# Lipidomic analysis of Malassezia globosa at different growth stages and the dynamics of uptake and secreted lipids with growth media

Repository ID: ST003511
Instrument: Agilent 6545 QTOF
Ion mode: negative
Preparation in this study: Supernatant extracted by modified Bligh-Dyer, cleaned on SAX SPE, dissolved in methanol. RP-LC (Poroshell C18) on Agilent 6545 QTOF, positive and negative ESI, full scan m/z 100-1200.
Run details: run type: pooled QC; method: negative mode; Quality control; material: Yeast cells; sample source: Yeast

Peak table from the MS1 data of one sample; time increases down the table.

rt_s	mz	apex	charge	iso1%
1282	191.000	2.3e3	-	-
1282	105.017	2.2e3	-	-
1282	115.002	2.2e3	-	-
1282	416.326	2.0e3	-	-
1282	527.449	1.6e3	1	44
1282	128.998	1.4e3	-	-
1282	509.317	1.2e3	-	-
1282	431.301	1.0e3	-	-
1282	239.060	2.7e3	-	-
1282	418.326	1.8e3	-	-
1282	261.004	1.6e3	-	-
1282	501.362	1.4e3	-	-
1282	290.055	1.3e3	-	-
1282	444.322	1.2e3	-	-
1282	1439.193	1.1e3	1	120
1282	233.009	2.4e3	-	-
1282	165.041	2.0e3	-	-
1282	428.272	1.5e3	-	-
1282	203.000	1.2e3	-	-
1282	104.021	1.2e3	-	-
1282	313.218	1.1e3	-	-
1283	413.309	1.2e3	-	-
1283	813.601	1.1e3	-	-
1283	187.003	2.7e3	-	-
1283	186.007	2.3e3	-	-
1283	1500.157	1.6e3	1	97
1283	461.329	1.4e3	1	44
1283	297.048	1.2e3	-	-
1283	206.013	1.1e3	-	-
1283	274.060	1.0e3	-	-
1283	129.003	1.2e3	-	-
1283	399.313	1.1e3	-	-
1283	132.868	1.0e3	-	-
1284	218.053	2.0e3	-	-
1284	487.362	1.2e3	-	-
1284	261.004	1.1e3	-	-
1284	114.005	1.1e3	-	-
1285	157.012	1.2e3	-	-
1286	275.056	1.2e3	-	-
1286	172.831	1.1e3	-	-
1288	133.010	2.1e3	-	-
1288	415.312	1.6e3	-	-
1288	415.323	1.2e3	-	-
1290	128.002	1.1e3	-	-
1291	248.961	1.1e3	-	-
1292	128.999	1.5e3	-	-
1292	205.014	1.8e3	-	-
1292	113.003	1.4e3	-	-
1293	112.007	1.1e3	-	-
1293	561.328	1.0e3	-	-
1294	312.173	1.2e3	-	-
1295	161.004	1.2e3	-	-
1295	415.317	1.7e3	-	-
1295	118.996	1.2e3	-	-
1295	248.960	1.2e3	-	-
1296	116.921	1.1e3	-	-
1298	1670.399	1.7e3	-	-
1298	415.309	1.2e3	-	-
1299	265.149	1.3e3	-	-
1300	247.061	1.1e3	-	-
1300	403.307	1.0e3	-	-
1301	143.901	2.0e3	-	-
1301	1833.432	1.8e3	-	-
1301	415.321	1.6e3	-	-
1301	163.003	1.1e3	-	-
1301	128.998	1.0e3	-	-
1301	223.029	2.5e3	-	-
1301	240.061	1.3e3	-	-
1302	755.625	2.1e3	-	-
1302	1834.436	1.8e3	1	111
1303	207.010	1.2e3	-	-
1303	414.311	1.1e3	-	-
1303	144.052	1.1e3	-	-
1303	461.329	1.0e3	-	-
1304	192.014	1.1e3	-	-
1304	104.001	1.2e3	-	-
1305	516.324	2.2e3	-	-
1306	514.326	3.0e3	-	-
1307	531.318	2.2e3	-	-
1307	326.190	1.7e3	-	-
1307	191.016	1.5e3	-	-
1307	235.022	1.3e3	-	-
1307	461.330	1.2e3	-	-
1308	297.048	1.9e3	-	-
1308	1527.354	2.6e3	-	-
1308	1641.349	1.4e3	1	142
1308	559.330	1.0e3	-	-
1309	1529.355	3.1e3	1	104
1309	1644.351	2.1e3	1	72
1310	1528.355	2.9e3	-	-
1310	1643.350	2.7e3	-	-
1310	218.929	1.3e3	-	-
1311	219.028	1.1e3	-	-
1312	490.317	1.3e3	-	-
1312	1033.904	1.2e3	-	-
1312	532.319	1.1e3	-	-
1312	503.320	1.0e3	-	-
1313	530.321	1.7e3	-	-
1313	297.154	1.1e3	-	-
1314	557.370	1.1e3	-	-
1315	825.630	1.5e3	1	61
1315	824.632	1.1e3	-	-
1316	157.015	1.1e3	-	-
1317	175.874	1.1e3	-	-
1317	559.325	1.1e3	-	-
1317	415.324	1.2e3	-	-
1318	146.012	1.6e3	-	-
1318	118.996	1.1e3	-	-
1318	462.313	1.4e3	-	-
1318	128.998	1.0e3	-	-
1319	142.925	1.1e3	-	-
1319	558.317	1.0e3	-	-
1319	157.013	1.2e3	-	-
1320	415.309	1.5e3	-	-
1322	257.937	1.2e3	-	-
1322	413.309	1.2e3	-	-
1322	313.219	1.6e3	-	-
1322	261.004	1.5e3	-	-
1322	769.622	1.4e3	-	-
1322	813.600	1.3e3	-	-
1322	129.021	1.2e3	-	-
1322	1443.188	1.2e3	-	-
1323	233.009	2.6e3	-	-
1323	509.318	1.9e3	1	45
1323	133.010	1.8e3	-	-
1323	381.233	1.1e3	-	-
1323	298.049	1.0e3	-	-
1323	458.319	3.1e3	-	-
1323	290.055	2.9e3	-	-
1323	430.272	2.8e3	-	-
1323	414.311	1.6e3	-	-
1323	104.021	1.5e3	-	-
1323	1527.354	1.4e3	1	142
1323	1531.354	1.3e3	-	-
1323	1723.214	1.2e3	1	107
1323	129.002	1.0e3	-	-
1323	191.000	2.1e3	-	-
1323	444.322	1.5e3	-	-
1323	372.067	1.2e3	-	-
1323	1439.190	1.0e3	1	113
1324	145.049	1.9e3	-	-
1324	529.465	1.4e3	1	53
1324	371.067	1.3e3	-	-
1324	144.052	1.2e3	-	-
1324	1279.102	1.1e3	-	-
1324	1785.178	1.1e3	-	-
1324	297.048	2.5e3	-	-
1324	1530.356	2.2e3	-	-
1324	429.301	2.0e3	-	-
1324	232.012	1.6e3	-	-
1324	500.365	1.4e3	-	-
1324	187.004	2.8e3	-	-
1324	105.017	2.0e3	-	-
1324	1441.190	1.5e3	1	86
1324	304.052	1.1e3	-	-
1324	218.031	1.1e3	-	-
1324	607.460	1.1e3	-	-
1324	128.002	1.0e3	-	-
1325	527.449	2.9e3	1	50
1325	203.001	1.3e3	-	-
1325	399.293	1.2e3	-	-
1325	1501.158	1.1e3	1	90
1325	412.313	1.0e3	-	-
1325	415.308	2.2e3	-	-
1325	453.290	2.1e3	1	35
1325	115.002	1.9e3	-	-
1325	472.316	1.9e3	-	-
1325	487.364	1.8e3	-	-
1325	275.056	1.5e3	-	-
1325	113.003	1.3e3	-	-
1325	431.301	1.7e3	-	-
1325	1784.176	1.1e3	-	-
1326	218.053	2.8e3	-	-
1326	474.316	2.6e3	-	-
1326	128.998	1.4e3	-	-
1326	260.007	1.2e3	-	-
1326	416.325	2.3e3	-	-
1326	415.324	2.0e3	-	-
1326	471.335	1.1e3	-	-
1327	399.312	1.6e3	-	-
1327	770.625	1.0e3	-	-
1327	186.007	2.1e3	-	-
1328	274.060	1.0e3	-	-
1330	1720.415	1.0e3	-	-
1330	174.007	1.4e3	-	-
1330	1058.224	1.3e3	1	43
1331	1907.455	1.1e3	1	108
1331	1676.430	1.0e3	1	102
1331	1744.419	1.5e3	-	-
1331	313.079	3.0e3	1	26
1331	1056.726	1.6e3	2	101
1331	149.008	1.1e3	-	-
1332	1058.725	1.2e3	-	-
1332	415.308	1.5e3	-	-
1333	309.174	1.2e3	-	-
1333	573.310	1.1e3	-	-
1333	490.315	1.1e3	-	-
1333	134.865	1.2e3	-	-
1333	156.014	1.3e3	-	-
1335	144.052	1.1e3	-	-
1335	415.322	1.6e3	-	-
1337	530.320	1.9e3	-	-
1337	340.203	1.2e3	-	-
1338	531.318	2.0e3	-	-
1339	415.319	1.4e3	-	-
1340	157.011	1.4e3	-	-
1340	516.324	2.2e3	-	-
1341	461.332	1.2e3	-	-
1342	139.007	1.7e3	-	-
1343	415.309	1.6e3	-	-
1343	157.015	1.3e3	-	-
1343	458.318	1.0e3	-	-
1343	756.627	1.2e3	-	-
1343	371.067	1.2e3	-	-
1344	1605.374	2.6e3	1	56
1344	1715.369	1.8e3	1	144
1344	297.048	2.0e3	1	31
1345	1601.374	2.0e3	1	156
1345	128.998	1.3e3	-	-
1346	517.321	1.5e3	-	-
1346	559.313	1.1e3	-	-
1347	490.319	1.1e3	-	-
1349	415.316	1.4e3	-	-
1350	172.008	1.1e3	-	-
1350	428.307	1.1e3	-	-
1350	207.010	1.0e3	-	-
1350	128.998	1.5e3	-	-
1351	147.009	1.5e3	-	-
1351	558.327	1.0e3	-	-
1351	461.330	1.4e3	-	-
1351	118.996	1.4e3	-	-
1351	557.370	1.1e3	-	-
1351	219.027	1.0e3	-	-
1351	312.172	1.0e3	-	-
1351	955.971	1.7e3	-	-
1351	203.016	1.1e3	-	-
1351	503.319	1.0e3	-	-
1352	415.321	1.4e3	-	-
1352	532.319	1.0e3	-	-
1352	559.325	1.1e3	-	-
1354	415.311	1.5e3	-	-
1355	490.322	1.1e3	-	-
1355	207.011	1.1e3	-	-
1355	174.007	1.3e3	-	-
1355	513.329	1.2e3	-	-
1356	248.960	1.4e3	-	-
1356	514.326	2.9e3	-	-
1356	825.630	1.4e3	-	-
1356	462.314	1.8e3	-	-
1356	501.307	1.2e3	-	-
1357	104.997	1.8e3	-	-
1357	532.318	1.1e3	-	-
1357	1986.467	1.1e3	-	-
1358	163.004	1.3e3	-	-
1358	102.005	1.1e3	-	-
1358	1981.472	1.1e3	1	111
1358	175.874	1.1e3	-	-
1358	1093.235	1.0e3	2	129
1359	255.233	1.4e3	-	-
1359	1916.478	1.3e3	-	-
1360	134.865	1.3e3	-	-
1360	471.333	1.1e3	-	-
1360	275.057	1.8e3	-	-
1360	241.058	1.6e3	-	-
1360	114.005	1.4e3	-	-
1360	314.080	1.8e3	-	-
1361	240.060	1.7e3	-	-
1361	371.067	1.6e3	-	-
1361	224.029	1.4e3	-	-
1361	1917.480	1.3e3	1	74
1361	149.009	1.5e3	-	-
1361	145.049	2.8e3	-	-
1361	659.401	2.3e3	-	-
1361	461.330	1.8e3	-	-
1361	261.003	1.4e3	-	-
1361	1601.374	1.3e3	-	-
1362	1603.374	2.4e3	1	96
1362	1818.438	2.2e3	-	-
1362	191.001	1.9e3	-	-
1362	203.000	1.6e3	-	-
1362	1749.445	1.6e3	1	124
1362	313.218	1.6e3	-	-
1362	607.461	1.3e3	-	-
1362	1807.436	1.1e3	1	83
1362	217.054	1.1e3	-	-
1362	315.077	1.0e3	-	-
1362	1724.211	1.0e3	1	89
1362	297.048	3.0e3	-	-
1362	105.017	2.9e3	-	-
1362	186.007	2.8e3	-	-
1362	453.291	2.2e3	-	-
1362	431.300	1.8e3	-	-
1362	1657.403	1.3e3	1	100
1362	713.623	1.2e3	-	-
1362	298.048	1.2e3	-	-
1362	428.271	2.9e3	-	-
1362	233.009	2.5e3	-	-
1362	1791.440	2.1e3	1	175
1362	165.001	1.4e3	-	-
1362	144.052	1.4e3	-	-
1362	289.058	1.2e3	-	-
1362	247.061	1.2e3	-	-
1362	1790.445	1.2e3	-	-
1362	201.056	1.1e3	-	-
1363	1833.489	2.5e3	1	146
1363	413.309	1.8e3	-	-
1363	104.021	1.7e3	-	-
1363	260.008	1.6e3	-	-
1363	190.004	1.2e3	-	-
1363	173.061	1.1e3	-	-
1363	430.272	2.5e3	-	-
1363	418.325	2.4e3	-	-
1363	1602.374	2.0e3	-	-
1363	509.317	2.0e3	1	44
1363	232.012	2.0e3	-	-
1363	529.464	1.8e3	-	-
1363	304.051	1.4e3	-	-
1363	115.002	2.5e3	-	-
1363	566.382	2.5e3	1	55
1363	416.325	2.3e3	-	-
1363	265.052	1.5e3	-	-
1363	274.061	1.2e3	-	-
1363	1656.404	1.1e3	-	-
1364	412.312	1.1e3	-	-
1364	399.312	1.6e3	1	43
1364	447.314	2.6e3	1	37
1364	415.322	2.5e3	-	-
1364	474.315	2.3e3	-	-
1364	446.320	2.1e3	-	-
1364	261.005	1.5e3	-	-
1364	305.048	1.4e3	-	-
1365	500.366	1.6e3	-	-
1365	185.010	1.1e3	-	-
1365	205.052	1.8e3	-	-
1365	527.449	2.2e3	-	-
1365	487.362	1.9e3	-	-
1366	415.315	1.9e3	-	-
1366	995.880	1.3e3	1	66
1366	272.985	1.1e3	-	-
1366	414.311	1.1e3	-	-
1367	132.867	1.3e3	-	-
1367	769.621	1.7e3	-	-
1367	203.015	1.3e3	-	-
1370	756.628	1.4e3	-	-
1370	257.937	1.1e3	-	-
1372	309.175	1.0e3	-	-
1373	559.315	1.3e3	-	-
1374	102.005	1.2e3	-	-
1375	487.354	1.7e3	-	-
1375	573.310	1.1e3	-	-
1376	255.234	1.5e3	-	-
1376	490.318	1.1e3	-	-
1376	414.311	1.2e3	-	-
1376	247.061	1.1e3	-	-
1376	532.319	1.3e3	-	-
1377	1675.394	1.9e3	-	-
1377	425.259	1.1e3	-	-
1377	415.308	1.9e3	-	-
1377	143.901	1.9e3	-	-
1377	297.049	1.9e3	-	-
1377	1789.387	1.4e3	1	156
1377	371.067	1.2e3	-	-
1378	1681.389	1.5e3	-	-
1379	530.321	1.5e3	-	-
1379	175.004	1.4e3	-	-
1380	516.324	2.1e3	-	-
1380	163.004	1.0e3	-	-
1380	133.923	1.1e3	-	-
1380	461.329	1.1e3	-	-
1381	415.313	1.9e3	-	-
1381	116.928	1.7e3	-	-
1382	104.000	1.3e3	-	-
1382	203.000	1.1e3	-	-
1382	415.307	1.5e3	-	-
1383	1130.744	1.1e3	2	90
1384	513.328	1.0e3	-	-
1384	543.318	1.4e3	-	-
1384	313.079	2.2e3	-	-
1384	218.928	1.3e3	-	-
1384	240.061	1.0e3	-	-
1386	403.306	1.1e3	-	-
1386	139.007	1.4e3	-	-
1387	415.309	1.9e3	-	-
1388	118.997	1.4e3	-	-
1389	531.318	1.9e3	-	-
1389	202.019	1.2e3	-	-
1390	1893.454	2.9e3	1	154
1390	443.320	1.0e3	-	-
1390	514.326	2.9e3	-	-
1391	501.308	1.4e3	-	-
1391	461.332	1.2e3	-	-
1392	415.314	2.0e3	-	-
1392	825.630	1.2e3	-	-
1393	146.012	1.1e3	-	-
1393	170.833	1.0e3	-	-
1394	190.019	1.2e3	-	-
1395	415.322	1.9e3	-	-
1395	232.013	1.7e3	-	-
1395	235.022	1.1e3	-	-
1395	527.449	1.8e3	-	-
